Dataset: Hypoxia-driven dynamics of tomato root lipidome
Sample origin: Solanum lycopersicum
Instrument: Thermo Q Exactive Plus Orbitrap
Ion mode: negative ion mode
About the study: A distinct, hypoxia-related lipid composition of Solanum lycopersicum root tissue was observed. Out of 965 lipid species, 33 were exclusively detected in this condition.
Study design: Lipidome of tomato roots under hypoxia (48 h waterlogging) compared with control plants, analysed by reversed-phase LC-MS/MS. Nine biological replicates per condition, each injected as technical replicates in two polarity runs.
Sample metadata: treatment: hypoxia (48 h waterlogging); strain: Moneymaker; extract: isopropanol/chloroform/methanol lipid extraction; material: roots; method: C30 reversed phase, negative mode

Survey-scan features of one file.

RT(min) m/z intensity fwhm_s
10.40 113.0228 1.0e5 8
10.41 145.0494 1.5e5 4
10.45 888.5170 1.6e5 6
10.45 146.9224 1.5e5 16
10.45 112.9802 6.9e4 9
10.49 841.5131 1.7e5 5
10.49 117.9349 1.6e5 2
10.49 145.0494 1.5e5 3
10.52 112.9802 7.2e4 20
10.53 786.5291 5.0e5 13
10.58 887.5134 3.1e5 6
10.61 113.9875 2.5e5 6
10.61 933.5038 1.5e5 6
10.64 983.5945 4.8e5 8
10.64 877.2154 1.7e5 6
10.65 149.9357 4.0e5 8
10.65 117.9349 3.0e5 7
10.67 113.9875 4.0e5 6
10.67 798.5290 1.4e5 7
10.67 112.9801 1.2e5 11
10.69 116.9194 4.7e5 9
10.70 103.0386 1.2e5 168
10.70 112.9458 1.2e5 6
10.70 226.9780 1.1e5 16
10.71 101.9322 1.3e5 19
10.71 739.4564 7.6e4 17
10.72 117.9349 3.1e5 4
10.72 146.9221 1.4e5 6
10.72 113.0234 1.4e5 5
10.74 116.9194 4.4e5 1
10.75 117.9349 3.2e5 14
10.75 145.0494 1.8e5 15
10.75 146.9220 1.2e5 8
10.75 116.9195 5.2e5 5
10.76 113.0228 1.3e5 6
10.76 756.4820 2.1e5 12
10.81 765.5156 7.1e4 6
10.83 740.5255 1.1e5 6
10.85 116.9195 4.8e5 6
10.85 819.5016 1.7e5 6
10.85 112.9450 1.2e5 7
10.86 112.9805 7.9e4 5
10.87 710.4766 1.1e5 8
10.89 212.9102 2.8e5 19
10.89 812.5450 1.7e5 18
10.91 791.5311 1.0e5 7
10.91 145.0494 2.0e5 60
10.91 113.0228 1.4e5 4
10.92 369.3373 3.4e5 10
10.92 134.8933 1.8e5 47
10.95 698.4768 3.4e5 19
10.98 113.9248 2.0e5 3
11.01 156.9799 3.7e5 24
11.03 113.9875 2.8e5 8
11.04 113.9248 2.4e5 3
11.06 117.9349 4.2e5 9
11.06 112.9454 9.2e4 10
11.07 769.5025 2.6e5 6
11.07 774.5292 2.6e5 8
11.07 100.9245 1.7e5 27
11.07 731.4870 1.3e5 9
11.08 113.9875 3.1e5 4
11.08 117.9177 1.9e5 8
11.08 829.5115 7.4e4 5
11.10 766.5024 3.1e5 8
11.10 112.9799 8.5e4 7
11.13 156.9799 4.7e5 7
11.13 113.0231 1.5e5 8
11.13 740.4876 1.2e5 8
11.13 158.9676 7.3e4 10
11.16 487.3793 7.0e4 8
11.16 838.5604 3.2e5 8
11.16 131.9143 2.1e5 20
11.16 112.9459 1.1e5 3
11.18 156.9799 5.4e5 17
11.18 117.9349 5.0e5 7
11.18 113.9248 3.7e5 23
11.18 142.9277 3.2e5 10
11.18 100.9245 2.4e5 7
11.18 117.9177 2.0e5 5
11.18 780.5182 1.3e5 7
11.18 112.9802 1.0e5 9
11.22 871.5300 7.8e4 10
11.23 775.5325 5.6e5 18
11.23 748.5138 2.9e5 7
11.23 858.4674 9.4e4 16
11.26 870.5253 1.1e5 11
11.29 117.9349 5.3e5 4
11.29 134.9205 7.7e4 28
11.30 112.9802 9.8e4 10
11.30 158.9896 7.5e4 6
11.31 113.0228 1.6e5 4
11.32 113.9875 3.8e5 12
11.32 138.0184 1.0e5 29
11.32 160.9173 9.6e4 12
11.32 118.9351 7.4e4 27
11.33 117.9349 5.2e5 3
11.33 686.4767 4.6e5 13
11.33 724.4924 2.3e5 7
11.34 112.9801 1.3e5 5
11.35 142.9277 3.4e5 3
11.35 100.9245 2.4e5 10
11.35 117.9177 2.3e5 9
11.35 112.9457 1.6e5 7
11.35 146.9206 1.4e5 10
11.35 112.9883 1.3e5 11
11.36 817.5142 2.5e5 9
11.36 101.9323 2.1e5 27
11.36 190.9203 1.1e5 12
11.36 101.9400 1.1e5 13
11.37 118.9228 3.5e5 9
11.37 114.9326 2.2e5 27
11.38 117.9349 5.6e5 5
11.38 117.9272 4.7e5 28
11.38 226.9780 4.0e5 7
11.38 142.9278 3.8e5 4
11.38 145.9300 3.2e5 27
11.38 133.9223 3.2e5 29
11.38 258.9007 2.7e5 7
11.38 100.9245 2.6e5 4
11.38 130.9277 1.4e5 27
11.38 303.8983 1.3e5 7
11.38 200.8581 1.2e5 7
11.38 199.8503 9.7e4 6
11.38 146.9265 9.0e4 12
11.38 213.9101 8.8e4 7
11.38 158.9896 8.7e4 7
11.38 259.9006 6.8e4 7
11.39 173.9252 2.0e5 12
11.39 101.9226 7.2e4 13
11.41 750.5074 1.3e5 6
11.41 257.9084 9.9e4 9
11.42 796.5126 1.9e5 8
11.42 113.0234 1.7e5 10
11.42 770.4979 1.3e5 11
11.43 112.9803 1.2e5 10
11.44 112.9444 1.1e5 2
11.44 113.0220 1.0e5 4
11.45 116.9197 3.1e5 3
11.45 146.9223 1.5e5 54
11.45 112.9809 8.4e4 4
11.50 116.9194 2.3e5 4
11.51 100.9321 4.2e5 2
11.51 113.9875 2.3e5 2
11.55 113.0234 7.3e4 2
11.55 116.9194 2.0e5 2
11.59 100.9321 3.8e5 6
11.59 113.0228 7.2e4 3
11.61 889.5296 9.3e4 6
11.62 116.9194 2.0e5 11
11.62 113.0234 8.6e4 2
11.64 113.0227 9.5e4 3
11.71 757.5025 6.3e5 6
11.71 785.5168 1.3e5 7
11.77 145.0494 1.3e5 2
11.79 742.5476 5.2e5 7
11.79 985.6102 4.8e5 7
11.79 952.2349 7.1e4 11
11.80 719.4871 1.4e5 11
11.81 113.0232 1.0e5 3
11.82 113.9875 2.0e5 12
11.83 959.5946 4.3e5 7
11.84 100.9321 4.5e5 6
11.85 578.4192 6.9e4 7
11.86 113.9875 2.6e5 2
11.86 112.9457 8.7e4 6
11.86 112.9800 8.0e4 8
11.88 145.0494 1.5e5 8
11.88 741.4714 1.1e5 16
11.88 112.9446 7.6e4 11
11.89 112.9883 8.7e4 12
11.89 715.4558 8.4e4 12
11.90 669.4502 4.9e5 12
11.90 784.5134 3.8e5 6
11.90 116.9194 3.4e5 16
11.90 113.0233 1.0e5 2
11.90 726.5497 8.7e4 7
11.91 840.5452 2.3e5 7
11.92 886.5353 2.4e5 6
11.93 113.0228 1.1e5 2
11.95 767.5314 1.6e5 7
11.96 100.9321 6.3e5 12
11.96 758.4977 3.4e5 10
11.96 859.5339 2.4e5 11
11.96 117.9349 2.2e5 20
11.96 146.9225 1.3e5 13
12.00 429.3583 6.8e4 15
12.02 116.9194 3.0e5 5
12.02 146.9225 1.3e5 13
12.06 951.2343 1.6e5 6
12.13 134.8933 2.4e5 13
12.15 100.9321 5.0e5 8
12.15 116.9194 2.9e5 5
12.15 136.8903 7.6e4 12
12.18 829.5659 1.9e5 7
12.21 103.0386 1.2e5 30
12.22 707.4867 1.1e5 6
12.22 831.5302 7.6e4 6
12.23 760.5576 7.8e4 9
12.24 845.4276 1.2e5 11
12.25 767.5308 7.4e4 8
12.27 598.5053 2.0e5 7
12.27 113.0233 9.3e4 3
12.28 783.6414 2.4e5 8
12.30 782.6378 5.0e5 8
12.30 742.5024 2.9e5 8
12.31 116.9194 3.6e5 6
12.31 113.9875 2.8e5 2
12.31 595.4215 1.7e5 7
12.31 146.9224 1.4e5 8
12.31 666.4927 1.2e5 6
12.32 113.0223 1.0e5 3
12.32 112.9798 9.3e4 4
12.32 406.3407 7.2e4 11
12.34 753.5415 4.9e5 9
12.36 112.9449 9.7e4 8
12.37 405.3373 2.4e5 13
12.37 754.5446 2.0e5 10
12.37 146.9223 1.3e5 5
12.37 664.4772 1.2e5 5
12.37 771.5181 9.8e4 13
12.37 112.9803 9.7e4 9
12.37 710.4661 7.8e4 7
12.38 113.0225 1.3e5 3
12.38 756.5186 1.1e5 9
12.38 596.4896 8.9e4 8
12.38 112.9808 8.4e4 4
12.42 835.5583 6.8e4 9
12.45 146.9223 1.3e5 4
12.46 142.9277 1.5e5 18
12.47 117.9349 2.4e5 19
12.48 112.9441 7.1e4 4
12.49 707.4869 1.1e5 7
12.50 973.6104 2.6e5 8
12.50 142.9277 2.1e5 4
12.50 113.0233 1.4e5 6
12.50 756.5628 1.1e5 7
12.52 859.5341 4.2e5 8
12.52 112.9798 1.2e5 9
12.55 113.9875 4.6e5 14
12.55 231.9312 2.1e5 41
12.55 112.9452 1.5e5 10
12.56 133.9223 2.2e5 19
12.56 776.5448 2.0e5 10
12.56 100.9245 1.4e5 9
12.56 112.9801 1.3e5 9
12.56 138.0184 1.2e5 148
12.56 798.5283 9.0e4 9
12.57 113.0220 1.0e5 6
12.58 158.9897 9.6e4 10
12.59 112.9883 1.6e5 27
12.62 189.9203 5.4e5 19
12.62 212.9102 4.7e5 15
12.62 117.9349 4.3e5 4
12.62 117.9272 3.8e5 18
12.62 156.9799 3.6e5 19
12.62 226.9780 2.9e5 13
12.62 142.9278 2.8e5 9
12.62 113.9248 2.8e5 13
12.62 258.9007 2.3e5 14
12.62 160.9727 2.0e5 18
12.62 145.9300 2.0e5 19
12.62 683.4657 1.8e5 14
12.62 114.9326 1.7e5 18
12.62 200.8581 9.0e4 12
12.62 786.5734 8.9e4 7
12.62 484.2495 7.3e4 5
12.62 303.8983 7.0e4 13
12.64 764.5227 1.4e5 12
12.64 160.9781 9.2e4 15
12.65 160.9173 8.2e4 16
12.66 117.9349 4.2e5 4
12.66 113.9248 2.9e5 6
12.67 145.9224 5.7e5 19
12.67 772.5135 3.4e5 11
12.67 159.9777 2.4e5 17
12.67 133.9223 2.3e5 9
12.67 739.5406 1.4e5 7
12.67 101.9323 1.4e5 19
12.67 114.9884 1.1e5 21
12.68 113.9875 4.6e5 7
12.68 113.0233 1.7e5 7
12.68 131.9143 1.4e5 18
12.68 112.9874 1.2e5 19
12.68 130.9277 1.0e5 19
12.68 103.0386 1.0e5 11
12.68 101.9400 6.8e4 19
12.70 752.5237 4.3e5 15
12.70 784.5136 2.5e5 9
12.70 117.9177 1.9e5 19
12.70 173.9252 1.1e5 28
12.71 793.5142 1.8e5 7
12.71 158.9897 9.9e4 11
12.72 112.9803 1.5e5 20
12.72 112.9456 1.4e5 11
12.75 248.9602 8.7e4 3
12.77 764.5457 1.4e5 15
12.77 113.0223 1.1e5 4
12.77 728.5149 1.3e5 17
12.78 116.9197 2.2e5 2
12.80 113.0232 1.1e5 3
12.83 117.9349 1.3e5 17
12.83 112.9458 7.3e4 2
12.83 116.9194 2.3e5 10
12.85 103.0386 1.0e5 4
12.85 113.0230 9.9e4 2
12.87 113.9875 2.1e5 11
12.94 145.0494 2.4e5 34
13.00 113.0229 9.1e4 7
13.01 100.9321 2.9e5 6
13.05 891.5444 9.5e4 6
13.05 116.9194 1.8e5 4
13.06 688.4919 3.8e5 8
13.11 100.9321 3.5e5 5
13.15 831.5855 1.2e5 10
13.15 103.0386 1.1e5 15
13.19 116.9194 3.3e5 13
13.19 146.9224 1.5e5 61
13.20 790.5606 2.7e5 11
13.20 397.3686 1.8e5 11
13.21 835.5343 5.3e5 7
13.21 100.9321 4.8e5 3
13.22 987.6259 1.2e5 8
13.22 529.5308 9.8e4 6
13.23 574.5322 4.4e5 8
13.23 642.5199 1.6e5 15
13.23 565.5096 7.9e4 14
13.24 592.5287 1.3e5 11
13.25 717.4714 1.9e5 14
13.25 600.5210 8.6e4 7
13.27 117.9349 2.1e5 12
13.27 103.0386 1.1e5 8
13.27 697.4815 8.7e4 14
13.27 226.9780 8.5e4 9
13.29 812.5451 7.2e4 9
13.29 786.5732 6.9e4 7
13.30 116.9194 3.5e5 8
13.30 114.9326 9.1e4 16
13.31 133.9223 1.3e5 18
13.32 580.4944 1.4e5 7
13.38 116.9196 2.7e5 4
13.38 112.9446 7.7e4 5
13.39 222.8776 1.2e5 28
13.39 714.5743 7.4e4 8
13.40 863.4370 8.3e4 18
13.42 807.5297 8.7e4 6
13.42 112.9800 6.9e4 8
13.43 797.6042 5.0e5 17
13.44 100.9321 6.2e5 5
13.44 145.0494 1.6e5 8
13.44 134.8933 1.3e5 18
13.44 112.9454 7.9e4 4
13.44 112.9802 7.3e4 12
13.47 117.9349 1.9e5 6
13.48 854.5921 1.1e5 16
13.48 113.0228 9.8e4 5
13.50 219.8781 7.1e4 26
13.50 113.9875 2.1e5 6
13.51 103.0386 1.1e5 17
13.53 100.9321 5.2e5 3
13.54 814.4335 8.9e4 15
13.59 145.0494 1.7e5 9
13.59 113.0228 1.1e5 4
13.60 100.9321 5.8e5 4
13.60 113.9875 2.6e5 3
13.62 117.9349 2.0e5 10
13.63 112.9800 8.0e4 7
13.64 113.9875 3.1e5 3
13.64 742.5303 2.0e5 11
13.64 112.9463 7.9e4 3
13.65 747.5183 3.9e5 16
13.65 116.9194 2.9e5 4
13.65 146.9224 1.4e5 20
13.65 112.9802 9.7e4 7
13.65 112.9874 9.5e4 5
13.65 112.9447 9.1e4 4
13.66 748.5215 1.8e5 16
13.66 113.0233 1.1e5 6
13.69 818.5825 6.1e5 12
13.69 113.9875 2.9e5 6
13.70 113.0228 1.1e5 4
13.71 116.9196 2.0e5 4
13.73 773.5338 3.2e5 15
13.73 702.5081 6.9e4 13
13.76 113.0233 1.1e5 3
13.77 861.5497 3.8e5 8
13.77 112.9459 8.2e4 2
13.77 100.9321 4.3e5 6
13.81 975.6259 2.3e5 15
13.82 113.9875 3.0e5 4
13.82 800.5449 1.4e5 18
13.82 112.9452 9.8e4 3
13.82 248.9602 9.7e4 13
13.85 116.9194 4.8e5 5
13.85 142.9277 1.6e5 8
13.85 146.9220 1.2e5 3
13.85 987.6257 9.6e4 7
13.89 134.8933 1.8e5 21
13.89 146.9221 1.3e5 5
13.92 849.5496 2.5e5 9
